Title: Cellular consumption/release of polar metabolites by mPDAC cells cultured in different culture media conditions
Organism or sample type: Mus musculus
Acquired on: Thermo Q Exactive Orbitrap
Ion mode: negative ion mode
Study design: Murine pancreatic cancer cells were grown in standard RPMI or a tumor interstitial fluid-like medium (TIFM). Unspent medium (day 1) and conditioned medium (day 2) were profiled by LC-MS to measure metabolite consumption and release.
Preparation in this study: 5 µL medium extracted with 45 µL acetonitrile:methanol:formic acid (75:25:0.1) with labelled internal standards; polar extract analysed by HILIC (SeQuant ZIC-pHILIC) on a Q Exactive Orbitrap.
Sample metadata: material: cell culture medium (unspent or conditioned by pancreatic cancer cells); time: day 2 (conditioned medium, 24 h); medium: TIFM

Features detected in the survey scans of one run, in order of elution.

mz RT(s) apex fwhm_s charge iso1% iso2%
76.971 306 1.3e5 39 - - -
184.970 306 4.5e4 61 - - -
83.037 306 3.9e4 16 - - -
248.083 307 2.8e4 12 - - -
237.952 307 2.4e4 14 - - -
235.956 308 2.3e5 18 - - -
160.009 308 7.6e4 14 - - -
219.089 308 5.4e4 14 - - -
423.934 308 4.0e4 10 - - -
297.920 308 2.6e4 24 - - -
76.971 309 1.3e5 7 - - -
281.101 309 1.1e5 13 - - -
400.058 309 8.1e4 19 - - -
210.933 309 3.4e4 26 - - -
236.955 309 3.2e4 15 - - -
399.062 309 2.7e4 17 - - -
250.041 309 2.4e4 15 - - -
290.132 309 2.0e4 11 - - -
322.080 310 6.4e4 17 - - -
149.048 310 6.0e4 13 - - -
113.050 310 3.8e4 11 - - -
148.045 310 2.7e4 12 - - -
227.136 313 2.6e5 18 - - -
134.037 313 7.2e4 13 - - -
313.934 313 3.5e4 18 - - -
401.102 313 2.4e4 19 - - -
360.891 313 2.0e4 18 - - -
392.072 314 1.2e5 19 - - -
208.936 314 6.9e4 26 - - -
321.083 314 2.2e4 19 - - -
152.048 314 2.0e4 14 - - -
82.955 315 1.9e5 5 - - -
129.020 315 6.4e4 20 - - -
115.005 315 3.5e4 42 - - -
302.067 316 3.5e4 10 - - -
423.956 316 2.6e4 10 - - -
334.899 318 4.2e4 12 - - -
256.921 319 1.7e5 12 - - -
258.918 319 4.9e4 8 - - -
260.062 319 2.2e4 11 - - -
